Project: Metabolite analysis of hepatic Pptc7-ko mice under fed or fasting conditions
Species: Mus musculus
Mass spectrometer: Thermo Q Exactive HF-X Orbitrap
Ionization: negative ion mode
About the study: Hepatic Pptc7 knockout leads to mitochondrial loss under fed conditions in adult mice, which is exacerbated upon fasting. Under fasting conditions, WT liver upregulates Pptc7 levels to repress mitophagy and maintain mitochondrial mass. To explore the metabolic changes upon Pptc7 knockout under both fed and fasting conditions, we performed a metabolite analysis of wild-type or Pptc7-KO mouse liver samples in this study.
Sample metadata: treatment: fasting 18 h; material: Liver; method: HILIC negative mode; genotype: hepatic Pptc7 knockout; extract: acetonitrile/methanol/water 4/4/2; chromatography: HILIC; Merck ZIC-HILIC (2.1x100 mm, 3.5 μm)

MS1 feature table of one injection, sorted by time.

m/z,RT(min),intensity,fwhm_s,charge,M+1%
140.9852,15.78,1.2e6,13,-,-
154.9647,15.78,7.5e5,10,-,-
97.0397,15.78,5.6e5,28,-,-
209.9335,15.81,1.3e6,251,-,-
172.9997,15.81,6.8e5,29,-,-
95.9791,15.82,1.3e6,25,-,-
136.9902,15.82,2.4e6,40,-,-
352.8570,15.84,2.0e6,340,-,-
155.9460,15.84,1.9e6,491,-,-
133.0133,15.84,1.2e6,98,-,-
414.8744,15.84,5.7e5,85,-,-
136.9349,15.85,5.7e5,22,-,-
91.0291,15.94,1.2e6,19,-,-
155.0352,15.96,8.1e5,16,-,-
136.9349,15.96,5.7e5,15,-,-
235.9206,16.00,1.1e6,384,-,-
628.7462,16.01,2.7e6,277,1,48
449.8454,16.01,1.2e6,276,-,-
469.8851,16.02,3.3e6,422,1,27
432.8318,16.02,2.9e6,388,-,-
373.8639,16.02,1.4e6,295,-,-
492.7989,16.02,8.1e5,104,-,-
337.8977,16.02,6.3e5,65,-,-
553.7654,16.02,5.9e5,23,1,51
689.7129,16.02,5.5e5,11,-,-
136.9902,16.05,2.4e6,12,-,-
210.9310,16.06,4.6e6,481,-,-
116.0244,16.06,1.3e6,291,-,-
140.9851,16.12,1.2e6,2,-,-
136.9348,16.17,6.1e5,6,-,-
140.9852,16.18,1.1e6,3,-,-
154.9644,16.18,7.7e5,11,-,-
172.9140,16.18,6.6e5,11,-,-
76.9688,16.19,1.2e6,3,-,-
95.9791,16.20,1.4e6,26,-,-
295.9199,16.24,1.0e6,414,-,-
154.9658,16.32,8.7e5,29,-,-
364.8889,16.36,1.8e6,233,-,-
412.8244,16.37,4.1e6,369,-,-
431.8346,16.37,4.1e6,351,-,-
490.8018,16.37,2.3e6,307,-,-
688.7131,16.37,1.1e6,58,-,-
414.8211,16.37,1.0e6,257,-,-
287.9113,16.37,1.0e6,229,-,-
366.8856,16.37,9.1e5,201,-,-
295.8871,16.37,7.7e5,304,-,-
471.8821,16.37,6.6e5,57,1,17
196.9018,16.37,6.4e5,356,-,-
91.0291,16.41,1.2e6,13,-,-
76.9689,16.41,1.1e6,19,-,-
550.7690,16.43,4.8e6,173,-,-
413.8240,16.43,1.4e6,227,-,-
313.8976,16.43,1.2e6,371,-,-
491.8013,16.43,9.0e5,122,-,-
353.8567,16.43,5.7e5,215,-,-
136.9902,16.44,2.6e6,63,-,-
91.0290,16.44,9.5e5,2,-,-
155.0354,16.45,8.8e5,7,-,-
172.9977,16.45,6.9e5,11,-,-
294.8878,16.49,5.2e6,438,-,-
91.0291,16.50,1.1e6,7,-,-
175.9534,16.55,7.0e5,504,-,-
136.9349,16.55,6.8e5,10,-,-
234.9754,16.56,2.2e6,496,-,-
232.6927,16.56,7.8e5,6,-,-
140.9069,16.56,7.3e5,6,-,-
91.0291,16.63,1.2e6,15,-,-
335.9022,16.69,6.0e5,421,-,-
136.9349,16.69,5.6e5,22,-,-
76.9689,16.73,1.3e6,5,-,-
95.9791,16.74,1.5e6,70,-,-
140.9852,16.75,1.3e6,11,-,-
124.0063,16.75,1.3e6,12,-,-
154.9650,16.76,8.6e5,12,-,-
156.9432,16.79,1.3e6,465,-,-
154.9673,16.82,6.8e5,3,-,-
294.9419,16.86,1.7e6,385,-,-
274.8796,16.87,1.5e6,431,-,-
76.9689,16.88,1.0e6,10,-,-
154.8750,16.89,1.7e6,2,-,-
155.1247,16.89,1.6e6,2,-,-
173.1031,16.89,1.3e6,2,1,9
141.1234,16.89,7.1e5,2,-,-
233.1525,16.89,6.9e5,5,-,-
76.9689,16.93,1.0e6,8,-,-
511.8090,16.93,7.8e5,139,-,-
154.9654,16.97,8.4e5,15,-,-
172.9157,16.97,7.4e5,41,-,-
214.9679,16.98,9.6e5,493,-,-
84.9501,17.04,1.4e6,10,-,-
433.8311,17.04,7.6e5,145,-,-
448.8458,17.05,3.7e6,394,-,-
293.9449,17.05,2.2e6,462,1,12
551.7686,17.05,1.9e6,160,-,-
552.7665,17.05,1.7e6,161,-,-
396.8644,17.05,6.8e5,203,-,-
136.9348,17.07,6.3e5,13,-,-
189.1237,17.10,7.9e5,9,-,-
234.9284,17.11,2.0e6,445,-,-
155.0354,17.11,8.2e5,18,-,-
